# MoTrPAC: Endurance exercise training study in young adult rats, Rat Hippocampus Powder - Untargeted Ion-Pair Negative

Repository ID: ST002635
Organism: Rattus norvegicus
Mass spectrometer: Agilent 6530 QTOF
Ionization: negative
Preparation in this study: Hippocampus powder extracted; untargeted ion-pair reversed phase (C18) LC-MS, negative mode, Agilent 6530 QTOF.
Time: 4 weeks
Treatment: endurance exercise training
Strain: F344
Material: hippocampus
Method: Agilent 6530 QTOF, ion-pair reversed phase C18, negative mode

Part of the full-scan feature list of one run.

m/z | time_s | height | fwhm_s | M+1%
630.043 | 143 | 9.2e2 | 11 | -
614.200 | 143 | 9.0e2 | 8 | -
625.201 | 144 | 4.1e3 | 11 | 30
702.293 | 144 | 3.7e3 | 7 | 30
555.235 | 144 | 3.1e3 | 6 | -
359.150 | 144 | 3.1e3 | 10 | -
472.125 | 144 | 2.8e3 | 13 | -
110.025 | 144 | 2.7e3 | 8 | -
212.091 | 144 | 2.5e3 | 13 | -
523.156 | 144 | 2.5e3 | 20 | -
662.188 | 144 | 2.3e3 | 9 | -
572.101 | 144 | 2.2e3 | 12 | -
716.244 | 144 | 2.1e3 | 4 | -
671.322 | 144 | 2.1e3 | 7 | -
558.165 | 144 | 2.1e3 | 7 | -
448.193 | 144 | 1.8e3 | 6 | -
524.265 | 144 | 1.6e3 | 7 | -
595.339 | 144 | 1.5e3 | 5 | -
742.396 | 144 | 1.5e3 | 5 | -
490.098 | 144 | 1.4e3 | 17 | -
778.278 | 144 | 1.3e3 | 9 | -
707.204 | 144 | 1.3e3 | 11 | -
564.182 | 144 | 1.3e3 | 7 | -
674.145 | 144 | 1.3e3 | 7 | -
570.142 | 144 | 1.3e3 | 7 | -
827.219 | 144 | 1.2e3 | 7 | -
601.268 | 144 | 1.2e3 | 7 | -
713.216 | 144 | 1.2e3 | 9 | -
722.264 | 144 | 1.2e3 | 5 | -
867.326 | 144 | 1.1e3 | 6 | -
689.295 | 144 | 1.1e3 | 5 | -
528.068 | 144 | 1.1e3 | 25 | -
619.113 | 144 | 1.1e3 | 11 | -
770.189 | 144 | 1.0e3 | 9 | -
833.233 | 144 | 9.4e2 | 6 | -
752.212 | 144 | 9.2e2 | 6 | -
512.227 | 145 | 3.6e3 | 8 | -
554.128 | 145 | 2.9e3 | 13 | 36
512.080 | 145 | 2.8e3 | 13 | -
643.173 | 145 | 2.4e3 | 10 | -
645.171 | 145 | 2.0e3 | 8 | -
647.183 | 145 | 2.0e3 | 10 | -
325.066 | 145 | 1.9e3 | 14 | -
701.094 | 145 | 1.5e3 | 7 | -
607.292 | 145 | 1.4e3 | 5 | -
536.219 | 145 | 1.3e3 | 7 | -
632.218 | 145 | 1.2e3 | 8 | -
831.229 | 145 | 1.2e3 | 7 | -
738.179 | 145 | 1.2e3 | 11 | -
465.145 | 145 | 1.2e3 | 7 | -
535.103 | 145 | 1.0e3 | 11 | -
687.163 | 145 | 9.1e2 | 17 | -
478.143 | 146 | 4.1e3 | 12 | -
430.078 | 146 | 2.5e3 | 12 | 44
360.999 | 146 | 2.4e3 | 14 | -
536.059 | 146 | 1.7e3 | 15 | -
500.126 | 146 | 1.6e3 | 12 | -
705.126 | 146 | 1.3e3 | 9 | -
656.173 | 146 | 1.0e3 | 11 | -
523.054 | 146 | 1.0e3 | 9 | -
484.162 | 146 | 9.9e2 | 12 | -
509.113 | 147 | 3.4e3 | 11 | -
130.945 | 147 | 2.8e3 | 41 | -
576.110 | 147 | 2.7e3 | 13 | -
543.052 | 147 | 2.1e3 | 14 | -
591.116 | 147 | 1.6e3 | 12 | -
540.044 | 147 | 1.4e3 | 9 | -
117.929 | 147 | 1.4e3 | 13 | -
618.061 | 147 | 1.3e3 | 12 | -
616.082 | 147 | 1.1e3 | 8 | -
583.151 | 147 | 1.0e3 | 9 | -
582.130 | 147 | 1.0e3 | 6 | -
518.102 | 147 | 9.6e2 | 6 | -
588.064 | 148 | 1.9e3 | 12 | -
134.048 | 148 | 1.7e3 | 11 | -
494.108 | 148 | 1.7e3 | 15 | -
574.096 | 148 | 1.5e3 | 13 | -
407.068 | 148 | 1.3e3 | 9 | -
630.112 | 148 | 1.1e3 | 10 | -
545.044 | 148 | 1.1e3 | 13 | -
658.110 | 148 | 1.0e3 | 7 | -
441.006 | 149 | 2.4e3 | 17 | -
401.052 | 149 | 2.3e3 | 10 | -
534.073 | 149 | 1.9e3 | 7 | -
628.042 | 149 | 1.7e3 | 18 | -
516.993 | 149 | 1.7e3 | 16 | -
99.926 | 149 | 1.6e3 | 36 | -
630.035 | 149 | 1.4e3 | 17 | -
585.098 | 149 | 1.4e3 | 7 | -
565.035 | 149 | 1.4e3 | 6 | -
429.051 | 149 | 1.3e3 | 5 | -
483.055 | 149 | 1.3e3 | 17 | -
982.990 | 149 | 1.1e3 | 11 | -
710.041 | 149 | 9.0e2 | 13 | -
359.003 | 150 | 3.2e3 | 15 | -
423.035 | 150 | 2.5e3 | 9 | -
523.009 | 150 | 1.4e3 | 9 | -
587.040 | 150 | 1.2e3 | 7 | -
540.969 | 150 | 1.2e3 | 4 | -
581.020 | 150 | 1.1e3 | 10 | -
525.005 | 150 | 1.0e3 | 4 | -
505.037 | 151 | 2.8e3 | 8 | -
538.997 | 153 | 2.0e3 | 18 | -
640.965 | 153 | 1.7e3 | 14 | -
374.994 | 153 | 1.4e3 | 15 | -
722.962 | 153 | 1.1e3 | 4 | -
680.958 | 153 | 9.7e2 | 23 | -
556.971 | 154 | 2.7e3 | 18 | 26
638.973 | 154 | 2.5e3 | 11 | -
463.009 | 154 | 2.5e3 | 7 | -
217.003 | 154 | 2.2e3 | 19 | -
216.854 | 154 | 2.1e3 | 46 | -
480.985 | 154 | 2.0e3 | 13 | -
703.002 | 154 | 1.2e3 | 13 | -
714.961 | 154 | 1.0e3 | 7 | -
299.006 | 154 | 1.0e3 | 29 | -
814.940 | 154 | 1.0e3 | 13 | -
616.921 | 154 | 9.2e2 | 4 | -
234.976 | 154 | 9.1e2 | 17 | -
738.961 | 154 | 9.0e2 | 12 | -
720.973 | 155 | 1.4e3 | 18 | -
598.957 | 155 | 1.2e3 | 24 | -
562.987 | 155 | 1.1e3 | 15 | -
476.964 | 155 | 1.1e3 | 15 | -
738.947 | 155 | 9.6e2 | 18 | -
654.944 | 155 | 9.5e2 | 13 | -
620.998 | 156 | 1.6e3 | 20 | -
381.010 | 156 | 1.6e3 | 12 | -
574.947 | 156 | 1.5e3 | 14 | -
474.967 | 156 | 1.4e3 | 20 | -
658.943 | 156 | 1.1e3 | 14 | -
505.000 | 156 | 1.0e3 | 18 | -
756.941 | 156 | 9.8e2 | 14 | -
856.926 | 156 | 9.1e2 | 8 | -
545.013 | 157 | 1.6e3 | 15 | -
498.979 | 157 | 1.4e3 | 8 | -
422.998 | 157 | 1.0e3 | 13 | -
632.887 | 157 | 9.1e2 | 11 | -
796.959 | 158 | 1.0e3 | 10 | -
780.926 | 158 | 9.3e2 | 11 | -
710.894 | 158 | 9.1e2 | 8 | -
463.013 | 159 | 2.0e3 | 12 | -
456.994 | 159 | 1.3e3 | 17 | -
674.940 | 159 | 9.8e2 | 15 | -
158.939 | 160 | 3.0e3 | 30 | -
532.921 | 160 | 1.3e3 | 7 | -
474.970 | 161 | 1.5e3 | 11 | -
700.921 | 161 | 8.9e2 | 5 | -
576.944 | 162 | 1.1e3 | 8 | -
59.015 | 162 | 1.0e3 | 14 | -
656.945 | 163 | 1.0e3 | 15 | -
129.061 | 182 | 1.1e3 | 8 | -
955.970 | 187 | 9.9e2 | 31 | -
498.984 | 191 | 1.0e3 | 26 | -
456.996 | 191 | 9.6e2 | 17 | -
516.956 | 196 | 1.4e3 | 26 | -
598.958 | 199 | 1.1e3 | 27 | -
616.927 | 200 | 1.2e3 | 20 | -
529.924 | 200 | 9.0e2 | 30 | -
217.003 | 201 | 1.3e3 | 27 | -
381.010 | 204 | 9.1e2 | 24 | -
102.976 | 205 | 9.0e2 | 17 | -
576.937 | 206 | 9.7e2 | 10 | -
965.999 | 208 | 2.7e3 | 4 | 31
1155.976 | 209 | 1.8e3 | 3 | -
1062.016 | 209 | 1.6e3 | 5 | -
1122.959 | 209 | 1.6e3 | 6 | -
158.939 | 211 | 3.2e3 | 32 | -
656.951 | 211 | 1.2e3 | 20 | -
436.109 | 215 | 1.5e3 | 6 | -
522.062 | 216 | 8.9e2 | 8 | -
315.081 | 218 | 1.8e3 | 24 | -
617.098 | 218 | 1.3e3 | 13 | -
535.154 | 218 | 9.4e2 | 18 | -
217.962 | 219 | 8.9e2 | 15 | -
337.062 | 220 | 1.1e3 | 12 | -
213.967 | 220 | 9.1e2 | 9 | -
351.013 | 220 | 9.1e2 | 17 | -
117.929 | 220 | 9.0e2 | 9 | -
227.961 | 221 | 4.2e3 | 15 | -
228.960 | 221 | 9.8e2 | 6 | -
678.064 | 221 | 9.0e2 | 24 | 41
349.018 | 222 | 1.7e3 | 18 | -
202.982 | 222 | 9.4e2 | 13 | -
293.097 | 222 | 9.1e2 | 11 | -
98.025 | 223 | 1.6e3 | 12 | -
478.098 | 223 | 1.3e3 | 17 | 39
247.972 | 224 | 1.4e3 | 16 | -
1067.048 | 224 | 1.1e3 | 17 | -
243.977 | 225 | 1.4e3 | 6 | -
100.933 | 226 | 3.4e3 | 18 | -
415.130 | 226 | 1.4e3 | 20 | -
267.074 | 227 | 1.6e3 | 6 | -
246.973 | 228 | 4.0e3 | 18 | -
181.977 | 228 | 1.7e3 | 9 | -
133.924 | 228 | 1.6e3 | 6 | -
346.011 | 228 | 1.3e3 | 22 | -
332.049 | 228 | 1.0e3 | 17 | -
165.960 | 229 | 1.5e3 | 13 | -
216.963 | 229 | 1.2e3 | 4 | -
